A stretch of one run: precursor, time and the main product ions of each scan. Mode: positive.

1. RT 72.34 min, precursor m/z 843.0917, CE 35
peakList = [(839.4633, 9999), (569.3137, 3484), (806.1953, 2440), (683.6967, 1788), (825.6432, 728)]

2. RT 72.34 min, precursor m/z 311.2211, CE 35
peakList = [(293.3001, 9999), (275.1883, 1537), (257.2379, 489), (253.1070, 435), (239.1693, 359), (112.8972, 227), (183.1422, 214), (156.9325, 202)]

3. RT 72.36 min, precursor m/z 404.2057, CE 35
peakList = [(387.0766, 9999), (355.2440, 352)]

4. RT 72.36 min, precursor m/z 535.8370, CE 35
peakList = [(517.5236, 9999), (526.4990, 2844), (464.9087, 1792), (501.4316, 1682), (518.5836, 1299), (176.9516, 1150), (343.2332, 1054), (453.9963, 905), (386.1893, 817), (391.7068, 775)]

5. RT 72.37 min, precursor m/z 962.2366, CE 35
peakList = [(899.7929, 9999), (933.8892, 8808), (943.6846, 4863), (575.2392, 4538), (926.0469, 3899), (745.3812, 2737)]

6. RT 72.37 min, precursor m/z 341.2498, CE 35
peakList = [(323.2912, 9999), (247.2090, 414), (201.2302, 396), (177.1767, 331), (305.2303, 264), (299.1491, 247), (300.1247, 218), (133.1437, 207)]

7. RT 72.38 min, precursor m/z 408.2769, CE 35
peakList = [(391.2707, 9999), (289.1307, 7514), (388.6754, 7211), (389.7107, 6005), (355.4025, 4099), (359.3799, 3630), (366.9729, 3554), (332.0901, 2729), (281.0475, 2654), (323.2062, 2510)]

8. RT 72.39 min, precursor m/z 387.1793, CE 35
peakList = [(281.0619, 9999), (263.0446, 5952), (369.2944, 4370), (265.1286, 2352), (126.9031, 1997), (232.9607, 1732), (244.8978, 1219), (118.8835, 803), (215.0195, 490), (368.2734, 464)]

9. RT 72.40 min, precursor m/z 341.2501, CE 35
peakList = [(323.3290, 9999), (247.1671, 641), (134.9835, 567), (299.9932, 482), (295.2703, 425), (243.0841, 288), (177.0802, 285), (191.0886, 236), (107.0676, 231), (231.0567, 224)]

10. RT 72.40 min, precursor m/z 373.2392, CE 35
peakList = [(355.1090, 9999), (281.1415, 2129), (265.2419, 1209), (337.1736, 1027), (331.7676, 986), (279.2115, 886), (313.1088, 880), (327.2978, 612), (273.1456, 591), (252.9388, 551)]

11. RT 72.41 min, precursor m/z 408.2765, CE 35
peakList = [(390.1938, 9999), (289.1745, 8222), (391.1378, 5224), (364.1621, 3789), (399.1157, 3335), (354.9044, 2719), (333.6865, 1893), (298.7958, 1615), (306.2195, 1310), (197.0717, 1280)]

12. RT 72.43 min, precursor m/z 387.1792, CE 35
peakList = [(280.9899, 9999), (262.9685, 6645), (369.3888, 3576), (232.9833, 3444), (265.1653, 2859), (126.9021, 1964), (245.0776, 1462), (214.8631, 1021), (119.1098, 922), (144.8149, 904)]

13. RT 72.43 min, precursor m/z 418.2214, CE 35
peakList = [(387.0954, 9999), (369.1590, 777), (281.1121, 530), (267.0128, 240)]

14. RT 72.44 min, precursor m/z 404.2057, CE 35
peakList = [(388.1233, 9999), (387.4460, 2470), (356.2632, 929), (344.1775, 401), (338.2585, 395), (305.7098, 256), (355.4399, 215)]

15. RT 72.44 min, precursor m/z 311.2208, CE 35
peakList = [(293.2310, 9999), (275.3400, 1082), (253.2415, 940), (283.1711, 347), (197.1690, 307), (251.2926, 292), (211.1281, 269), (157.0798, 244), (274.0300, 224), (237.1804, 220)]

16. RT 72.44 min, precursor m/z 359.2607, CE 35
peakList = [(341.3208, 9999), (251.2819, 1938), (323.2706, 1073), (265.1809, 608), (199.1640, 604), (302.1891, 431), (329.3202, 418), (342.3539, 417), (313.1912, 358), (317.9625, 354)]

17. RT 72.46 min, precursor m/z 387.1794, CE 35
peakList = [(280.9791, 9999), (263.0570, 5864), (369.2431, 2780), (232.9181, 2505), (265.0290, 2069), (368.3966, 1925), (245.0099, 1616), (351.1806, 1505), (203.0268, 1197), (144.8756, 1061)]

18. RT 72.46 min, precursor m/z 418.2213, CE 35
peakList = [(387.1014, 9999), (369.1804, 633), (281.0626, 482), (266.9779, 275), (355.3935, 251)]

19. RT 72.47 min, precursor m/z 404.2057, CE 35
peakList = [(388.1721, 9999), (356.3382, 2614), (387.3358, 1758), (355.2754, 1373), (396.4176, 1110), (338.1813, 931), (326.7507, 630), (226.8652, 554), (268.3004, 511), (362.2188, 457)]

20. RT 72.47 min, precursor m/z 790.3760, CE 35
peakList = [(409.2439, 9999), (437.1535, 7367), (648.1201, 7231), (772.2550, 5380), (563.1791, 2722)]

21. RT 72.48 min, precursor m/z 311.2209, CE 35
peakList = [(293.1582, 9999), (275.1981, 1037), (253.0828, 456), (251.0269, 380), (199.2467, 357), (197.0527, 270), (210.9905, 255)]

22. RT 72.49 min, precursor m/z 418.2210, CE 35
peakList = [(387.0992, 9999), (281.0292, 722), (266.9789, 528), (369.0317, 403), (399.9995, 382), (355.3419, 328), (166.9771, 209)]

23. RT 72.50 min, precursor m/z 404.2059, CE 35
peakList = [(388.2828, 9999), (356.0981, 3447), (387.3723, 3310), (355.1788, 1461), (338.2128, 654), (377.3847, 545), (381.1828, 531), (241.0835, 531), (345.2224, 483), (118.8955, 333)]

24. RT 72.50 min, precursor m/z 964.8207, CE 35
peakList = [(786.4169, 9999), (880.9069, 5297), (749.8052, 3711), (440.2847, 3071), (642.7521, 2739), (736.5088, 2451), (900.6653, 986)]

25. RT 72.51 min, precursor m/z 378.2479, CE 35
peakList = [(360.1958, 9999), (361.0107, 9076), (343.1650, 4580), (176.8302, 2251), (327.3775, 2147), (139.0741, 2135), (342.2463, 2114), (199.2350, 1864), (277.0659, 1848), (225.2568, 1839)]

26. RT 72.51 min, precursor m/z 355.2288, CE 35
peakList = [(337.2149, 9999), (313.8259, 4648), (331.9743, 338), (331.2625, 314), (243.1975, 269), (197.1413, 256), (261.1677, 247), (224.9585, 228), (319.1909, 226), (241.2045, 206)]

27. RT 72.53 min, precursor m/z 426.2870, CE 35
peakList = [(408.3323, 9999), (407.3163, 2088), (380.2255, 1291), (411.2385, 925), (325.2220, 903), (385.1754, 781), (366.4513, 742), (347.2289, 729), (418.1775, 715), (253.0319, 616)]

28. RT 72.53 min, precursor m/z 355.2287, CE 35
peakList = [(337.2144, 9999), (313.7407, 3493), (243.0936, 541), (225.1924, 338), (314.3736, 241), (319.1258, 226), (261.1989, 224)]

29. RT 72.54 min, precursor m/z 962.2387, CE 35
peakList = [(956.4921, 9999), (914.4118, 9013), (943.3847, 7319), (579.5781, 3672), (916.2081, 2080), (781.9583, 1921), (748.6356, 1816), (865.3328, 1734), (328.8409, 1411), (742.2408, 1127)]

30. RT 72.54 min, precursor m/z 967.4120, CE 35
peakList = [(828.9084, 9999), (912.3295, 9477), (781.3393, 7011), (922.6638, 6152), (952.1288, 5786), (652.9782, 4643), (554.3824, 2707), (606.4158, 2697), (951.4611, 2375), (777.1384, 2137)]

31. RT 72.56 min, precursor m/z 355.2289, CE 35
peakList = [(337.2560, 9999), (313.6875, 5331), (224.9753, 510), (336.2709, 391), (240.9349, 322), (261.2491, 314), (319.1712, 308), (156.8708, 212)]

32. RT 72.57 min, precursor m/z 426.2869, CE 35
peakList = [(385.0796, 9999), (408.3875, 6943), (417.2718, 4138), (405.8166, 3503), (269.3336, 3095), (390.2905, 3039), (229.1269, 2588), (299.1466, 2556), (376.9247, 2507), (330.1942, 2214)]

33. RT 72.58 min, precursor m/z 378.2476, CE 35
peakList = [(360.3318, 9999), (343.1586, 8593), (113.1357, 3042), (361.1057, 2942), (200.8932, 2717), (323.2704, 2536), (337.4103, 2392), (341.9742, 2278), (193.2442, 2003), (145.0029, 1761)]

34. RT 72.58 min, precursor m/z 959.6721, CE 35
peakList = [(916.4490, 9999), (940.9932, 4709), (726.0211, 4421), (367.0194, 3044), (485.2071, 2132), (918.4792, 1971), (795.1295, 1395)]

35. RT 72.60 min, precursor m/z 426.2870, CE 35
peakList = [(382.9355, 9999), (407.3954, 9916), (409.4663, 9281), (366.3731, 9213), (174.8624, 7768), (217.1355, 5849), (245.1681, 5585), (376.8627, 5014), (375.1715, 4426), (315.2206, 3950)]

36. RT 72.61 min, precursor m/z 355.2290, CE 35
peakList = [(339.3206, 9999), (263.1979, 742), (245.0923, 617), (315.3549, 474), (321.3035, 427), (256.9810, 392), (316.1518, 303), (189.0776, 285), (229.1938, 262), (149.1597, 217)]

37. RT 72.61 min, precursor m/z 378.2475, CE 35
peakList = [(361.0814, 9999), (360.0899, 9857), (343.0712, 3747), (183.1911, 2588), (211.1830, 2071), (289.0780, 1937), (347.2171, 1734), (140.9917, 1560), (301.0202, 1466), (226.9841, 1439)]

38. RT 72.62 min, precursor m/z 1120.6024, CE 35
peakList = [(1103.3435, 9999), (990.2888, 8188), (1021.8286, 5917), (1026.4988, 5722), (1075.9065, 4292), (324.1981, 2352), (870.0472, 1627), (878.1470, 1202)]

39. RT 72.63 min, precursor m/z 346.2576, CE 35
peakList = [(328.2329, 9999), (275.2806, 5322), (293.2451, 4934), (329.1135, 3864), (223.2134, 2641), (241.3009, 2505), (327.1291, 2308), (249.2261, 2106), (239.2892, 1794), (295.0917, 1763)]

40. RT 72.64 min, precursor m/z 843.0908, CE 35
peakList = [(824.1649, 9999), (770.7881, 5468), (741.8303, 3022), (484.3577, 1682)]

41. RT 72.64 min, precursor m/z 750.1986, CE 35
peakList = [(726.5459, 9999), (613.5223, 5727), (513.5632, 4465), (714.2803, 4309), (705.8246, 3427), (369.0844, 2863), (731.9565, 2098), (394.4626, 1765), (605.4763, 1694), (552.3187, 1086)]

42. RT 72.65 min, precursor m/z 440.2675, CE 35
peakList = [(422.1953, 9999), (430.8768, 2042), (421.2616, 1941), (423.3246, 1479), (365.8104, 1463), (357.4100, 1455), (403.9888, 1277), (259.2426, 1200), (359.0400, 1142), (387.2593, 1010)]

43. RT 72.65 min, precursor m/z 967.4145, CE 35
peakList = [(949.1711, 9999), (284.7688, 8241), (931.3837, 7128), (737.4843, 5351), (475.3108, 3689), (759.4831, 2927), (720.9540, 838)]

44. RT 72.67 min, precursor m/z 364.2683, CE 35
peakList = [(346.2436, 9999), (328.9983, 6015), (277.2310, 4794), (347.0440, 4677), (311.2512, 3398), (328.3646, 3193), (320.9983, 2917), (149.1317, 2467), (323.2438, 2365), (235.0203, 2220)]

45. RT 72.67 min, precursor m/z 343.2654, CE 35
peakList = [(325.2480, 9999), (307.3017, 376), (302.0494, 358)]

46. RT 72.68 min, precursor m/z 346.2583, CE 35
peakList = [(293.3185, 9999), (328.1130, 7563), (328.9581, 6523), (275.1784, 6235), (235.1303, 4677), (315.0986, 2927), (253.1673, 2878), (257.2809, 2619), (296.9528, 2082), (241.2754, 2066)]

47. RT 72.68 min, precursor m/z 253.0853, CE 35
peakList = [(235.1855, 9999), (151.0312, 8041), (217.2035, 2534), (239.0031, 1809), (128.9568, 1531), (238.1237, 1437), (193.1721, 1290), (197.1652, 937), (157.1146, 921), (178.9827, 848)]

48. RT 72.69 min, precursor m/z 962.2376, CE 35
peakList = [(848.7670, 9999), (944.1147, 8930), (563.8522, 4545), (747.4020, 3835), (902.7629, 3606), (936.3338, 2832), (943.2786, 2309), (316.3651, 2236), (952.7556, 1830), (929.5562, 1072)]

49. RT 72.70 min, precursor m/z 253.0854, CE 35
peakList = [(235.2238, 9999), (150.9938, 9564), (238.0734, 3139), (129.0098, 1966), (152.0017, 1448), (217.1337, 1178), (185.1788, 843), (211.1362, 795), (193.1051, 792), (225.1467, 773)]

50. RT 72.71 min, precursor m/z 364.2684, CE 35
peakList = [(346.0698, 9999), (346.9028, 4909), (320.2359, 4130), (315.0827, 3921), (295.2079, 2810), (143.0425, 1800), (135.1141, 1589), (276.9566, 1553), (323.3656, 1539), (207.2099, 1504)]

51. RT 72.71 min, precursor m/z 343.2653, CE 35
peakList = [(325.2967, 9999), (301.8366, 668), (307.3664, 437)]

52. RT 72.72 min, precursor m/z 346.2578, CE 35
peakList = [(328.0359, 9999), (328.9386, 8466), (293.2412, 6118), (275.2202, 4243), (310.9148, 3383), (235.2805, 2966), (309.9995, 1924), (299.8813, 1777), (239.1395, 1615), (249.0803, 1532)]

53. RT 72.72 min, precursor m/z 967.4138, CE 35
peakList = [(594.2206, 9999), (930.9218, 4489), (949.1910, 3894), (921.3063, 2795)]

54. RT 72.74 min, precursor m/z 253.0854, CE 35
peakList = [(151.0289, 9999), (235.1788, 4077), (237.9412, 2131), (181.0913, 1941), (171.1517, 1359), (211.1266, 1232), (225.0817, 1122), (111.1470, 1106), (151.9857, 998), (197.1208, 836)]

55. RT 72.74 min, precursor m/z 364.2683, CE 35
peakList = [(346.2933, 9999), (335.7172, 5922), (329.1659, 4978), (276.9895, 4924), (141.0303, 4577), (278.2598, 4477), (323.1667, 2917), (347.3153, 2868), (318.0030, 2651), (273.9156, 2457)]

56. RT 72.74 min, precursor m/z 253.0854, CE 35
peakList = [(150.9646, 9999), (238.0023, 3852), (235.1080, 2107), (225.2349, 1576), (129.0564, 1139), (151.9983, 905), (177.0198, 863), (235.9882, 812), (185.0392, 686), (165.0911, 551)]

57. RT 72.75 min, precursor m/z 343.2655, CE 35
peakList = [(325.3280, 9999), (307.2393, 377)]

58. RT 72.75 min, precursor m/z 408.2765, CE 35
peakList = [(390.1738, 9999), (390.9769, 6025), (323.3246, 4318), (355.3151, 3581), (366.8299, 2920), (200.8724, 1936), (215.0378, 1653), (388.0272, 1529), (377.2423, 1522), (341.1478, 1422)]

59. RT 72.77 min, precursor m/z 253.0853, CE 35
peakList = [(151.0224, 9999), (238.2263, 3148), (151.9361, 2249), (226.1683, 1268), (129.0057, 794), (239.0027, 641), (197.2335, 535), (236.2405, 516), (225.0580, 399), (198.1721, 363)]

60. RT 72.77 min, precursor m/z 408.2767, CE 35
peakList = [(390.2606, 9999), (390.9247, 4262), (355.3001, 3567), (341.3728, 3537), (373.0265, 3086), (263.7981, 2534), (359.2633, 2510), (241.1381, 1615), (324.7975, 1405), (337.2628, 1299)]

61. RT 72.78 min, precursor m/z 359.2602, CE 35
peakList = [(341.2159, 9999), (292.2802, 1249), (265.3237, 1236), (323.2442, 1069), (341.8694, 505), (315.2428, 406), (251.1806, 264), (310.1615, 230)]

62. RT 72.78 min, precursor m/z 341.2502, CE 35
peakList = [(323.2563, 9999), (247.2916, 657), (121.0595, 257), (245.2480, 256), (305.2260, 255), (186.9784, 253), (300.0651, 235), (325.0024, 219)]

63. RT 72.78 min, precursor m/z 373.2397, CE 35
peakList = [(355.2531, 9999), (337.2774, 2317), (332.1843, 1027), (160.9469, 784), (197.1819, 731), (253.1900, 638), (168.9900, 623), (327.1019, 545), (279.2550, 515), (281.2416, 465)]

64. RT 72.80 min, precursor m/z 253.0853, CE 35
peakList = [(151.0435, 9999), (152.1035, 1772), (239.2298, 1345), (129.0183, 1203), (225.0996, 919), (238.1418, 917), (181.9304, 686), (236.2321, 606), (169.0752, 491), (196.9814, 485)]

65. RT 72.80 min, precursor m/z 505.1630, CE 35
peakList = [(253.1625, 9999), (496.5019, 1078), (332.6843, 1057), (487.7284, 1046), (473.7448, 1034), (486.6632, 917), (495.6587, 785), (464.3644, 434), (215.0602, 404), (502.8801, 366)]

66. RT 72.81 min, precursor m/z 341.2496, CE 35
peakList = [(323.2217, 9999), (247.1170, 691), (304.9440, 267), (149.0606, 253), (217.1118, 225), (332.3654, 202)]

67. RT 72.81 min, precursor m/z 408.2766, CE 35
peakList = [(390.4604, 9999), (391.2462, 2849), (373.4520, 1898), (393.0807, 1586), (323.1060, 1546), (341.2557, 1444), (255.3041, 1225), (367.1656, 1193), (118.8677, 1150), (242.9564, 1138)]

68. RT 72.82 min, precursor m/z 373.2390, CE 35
peakList = [(355.2783, 9999), (281.2643, 864), (279.2385, 769), (337.6508, 531), (327.2953, 431), (353.1830, 395), (275.1953, 393), (269.7779, 322), (339.3035, 293), (256.3232, 287)]

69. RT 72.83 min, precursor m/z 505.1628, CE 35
peakList = [(253.1521, 9999), (469.1065, 1133), (486.5253, 1050), (460.4651, 1000), (435.1161, 547), (487.2868, 494), (440.1811, 451), (429.2281, 384), (481.5646, 342), (372.3371, 266)]

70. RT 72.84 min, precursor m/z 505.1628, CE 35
peakList = [(252.9579, 9999), (254.1859, 6645), (487.4852, 3213), (488.4767, 2815), (497.1776, 2458), (460.2050, 2358), (424.1481, 1474), (469.7685, 1377), (474.2546, 1263), (264.2570, 1177)]

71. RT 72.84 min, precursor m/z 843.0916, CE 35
peakList = [(434.9998, 9999), (782.4112, 4497), (563.3404, 3647), (585.2175, 3261)]

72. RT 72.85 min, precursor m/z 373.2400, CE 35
peakList = [(355.1960, 9999), (281.2579, 1515), (337.2761, 1450), (279.2320, 1328), (356.0134, 1235), (327.1253, 715), (261.1069, 646), (239.2635, 627), (363.6746, 612), (131.0615, 558)]

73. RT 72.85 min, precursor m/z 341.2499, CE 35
peakList = [(323.2526, 9999), (247.1413, 522), (299.1789, 301), (305.3297, 297), (300.1125, 248), (263.2111, 242), (169.1260, 210), (142.9445, 209), (295.3687, 200)]

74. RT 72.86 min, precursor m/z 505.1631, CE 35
peakList = [(253.1302, 9999), (487.1070, 591), (486.2389, 254), (304.1137, 246), (484.0715, 233), (493.8376, 208)]

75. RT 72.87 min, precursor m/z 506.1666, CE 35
peakList = [(253.1615, 9999), (254.1068, 6635), (483.8411, 1582), (377.7472, 1473), (335.0048, 1398), (239.2600, 923), (464.8191, 922), (421.0678, 885), (463.0864, 865), (434.0464, 797)]

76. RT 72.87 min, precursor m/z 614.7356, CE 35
peakList = [(362.0857, 9999), (596.0082, 8559), (595.0303, 6728), (350.8405, 5942), (487.9771, 5693), (551.0071, 3584), (366.9788, 3532), (602.4724, 3093), (592.0414, 3042), (578.3184, 2861)]

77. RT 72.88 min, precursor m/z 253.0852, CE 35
peakList = [(150.9734, 9999), (152.0270, 9955), (239.2150, 2861), (153.0950, 2329), (198.1605, 1905), (237.1278, 1770), (130.0025, 1343), (199.0541, 1310), (211.0611, 1285), (226.2693, 1137)]

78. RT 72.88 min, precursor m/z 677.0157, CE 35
peakList = [(384.0715, 9999), (532.2737, 9359), (666.1744, 9237), (506.9239, 6176), (455.3904, 5795), (591.3183, 5698), (562.9089, 3440), (612.9857, 3359), (334.0901, 2461), (630.9493, 2226)]

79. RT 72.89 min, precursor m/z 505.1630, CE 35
peakList = [(253.0616, 9999), (254.0604, 9843), (487.3353, 2448), (383.4539, 2160), (475.5514, 1661), (488.0215, 646), (381.7836, 327)]

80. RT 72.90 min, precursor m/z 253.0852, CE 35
peakList = [(152.0079, 9999), (150.9979, 9032), (152.8867, 5092), (130.0969, 3242), (239.2513, 3120), (226.2027, 3073), (237.1246, 2348), (227.2297, 1804), (240.0842, 1555), (131.0923, 1471)]

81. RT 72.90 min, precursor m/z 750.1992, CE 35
peakList = [(689.5395, 9999), (654.4199, 9511), (360.3173, 6962), (713.4209, 3567), (696.0386, 2546), (647.4438, 2373)]

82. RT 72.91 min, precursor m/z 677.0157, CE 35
peakList = [(425.3326, 9999), (658.3171, 8031), (515.0701, 4006), (653.9758, 2575), (407.8046, 2184), (313.0300, 2171), (607.3965, 1914), (257.1045, 1736), (620.5057, 1498), (444.4424, 1371)]

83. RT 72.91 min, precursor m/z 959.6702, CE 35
peakList = [(706.5983, 9999), (866.9877, 8080), (940.8697, 5336), (921.1801, 3252), (316.9373, 2981), (931.5280, 2644), (698.0446, 2118), (913.2989, 1891), (874.3932, 1888), (934.9451, 1853)]

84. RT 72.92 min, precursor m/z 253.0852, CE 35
peakList = [(152.0413, 9999), (150.9330, 6122), (153.0643, 2106), (239.1481, 2071), (226.0694, 1629), (240.1570, 1433), (166.9713, 749), (198.1697, 636), (186.0589, 562), (129.9821, 517)]

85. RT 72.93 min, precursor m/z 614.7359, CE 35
peakList = [(487.8174, 9999), (596.1566, 8520), (463.0007, 7035), (554.9391, 6738), (561.1987, 6625), (542.7354, 6230), (371.0900, 6000), (520.8370, 5971), (295.2015, 5644), (363.1190, 4633)]

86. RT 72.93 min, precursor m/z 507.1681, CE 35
peakList = [(253.0371, 9999), (438.3144, 8329), (254.1840, 6943), (459.4486, 6401), (471.2852, 4792), (409.0485, 3803), (447.3867, 3022), (336.9252, 1566), (217.1258, 1108), (255.2217, 625)]

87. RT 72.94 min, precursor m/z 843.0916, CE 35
peakList = [(590.2247, 9999), (825.7792, 1882), (824.3733, 1141), (824.9769, 749), (526.5043, 710), (706.0992, 572), (605.3424, 531), (747.9756, 438), (332.6610, 275), (760.0995, 274)]

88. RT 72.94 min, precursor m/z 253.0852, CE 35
peakList = [(150.8957, 9999), (238.1913, 9141), (198.0171, 1856), (151.9070, 1491), (169.0661, 1487), (183.0699, 1445), (239.0649, 1436), (225.0470, 1434), (179.0772, 779), (182.1170, 771)]

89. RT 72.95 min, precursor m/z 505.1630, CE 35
peakList = [(255.1459, 9999), (253.2659, 7572), (254.1974, 6884), (489.2312, 5537), (259.3055, 5107), (465.8224, 4873), (330.0929, 4006), (447.5473, 3808), (462.5132, 2754), (475.0022, 2274)]

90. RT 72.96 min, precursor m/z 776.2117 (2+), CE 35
peakList = [(758.9352, 9999), (427.6028, 7055), (736.4503, 6371), (524.1140, 5580), (956.6944, 5497), (588.5010, 5209), (613.7050, 4807), (649.6550, 4397), (591.6517, 4057), (266.1621, 3921)]

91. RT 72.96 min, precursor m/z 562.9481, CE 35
peakList = [(545.3504, 9999), (311.2422, 3899), (391.4382, 3193), (249.0232, 3032), (199.1707, 2475), (519.4571, 2434), (295.0685, 2337), (505.3182, 2134), (469.1564, 1913), (509.2989, 1727)]

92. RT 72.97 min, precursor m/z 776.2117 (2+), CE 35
peakList = [(681.1539, 9999), (648.9557, 7792), (1180.5942, 5532), (706.6663, 1944), (694.3814, 1935), (843.7606, 1110)]

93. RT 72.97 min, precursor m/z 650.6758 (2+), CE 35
peakList = [(524.1918, 9999), (398.1150, 303)]

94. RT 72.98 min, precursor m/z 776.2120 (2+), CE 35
peakList = [(758.6462, 9999), (582.4094, 5834), (506.9587, 5410), (632.2615, 4882), (524.4525, 4555), (730.5944, 4348), (525.3110, 4289), (622.4157, 4050), (335.3145, 3615), (795.7527, 3410)]

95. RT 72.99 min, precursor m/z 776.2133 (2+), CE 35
peakList = [(757.3833, 9999), (367.1609, 9140), (740.1103, 8027), (524.3145, 7377), (522.8992, 7343), (572.5303, 5698), (664.6317, 5659), (931.5768, 5434), (721.1413, 4611), (505.6062, 4170)]

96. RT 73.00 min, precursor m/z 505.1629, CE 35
peakList = [(254.2615, 9999), (253.1277, 5585), (488.8795, 4995), (255.0609, 3808), (463.4063, 3596), (489.5866, 2064), (441.1820, 1960), (474.7032, 1468), (466.1634, 1265), (476.3134, 1241)]

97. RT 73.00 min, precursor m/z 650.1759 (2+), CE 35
peakList = [(524.1443, 9999), (398.0256, 1062)]

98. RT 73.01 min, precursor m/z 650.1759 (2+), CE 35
peakList = [(524.1909, 9999), (398.0546, 422)]

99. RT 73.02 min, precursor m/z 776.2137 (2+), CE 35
peakList = [(524.1500, 9999), (739.9778, 2876), (949.6885, 2372), (525.0437, 2252), (1046.6127, 2070), (758.4883, 1993), (507.0957, 1794), (1060.7281, 1769), (459.1230, 1721), (510.2106, 1503)]

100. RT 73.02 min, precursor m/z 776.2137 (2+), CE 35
peakList = [(758.9813, 9999), (747.6956, 6576), (603.9957, 6152), (314.9270, 5468), (694.2675, 4968), (452.6865, 4760), (739.8746, 4160), (593.1822, 3896), (722.8867, 2629)]

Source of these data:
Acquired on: LTQ-FT (Thermo Fisher Scientific)
Run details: a blank or control run
Title: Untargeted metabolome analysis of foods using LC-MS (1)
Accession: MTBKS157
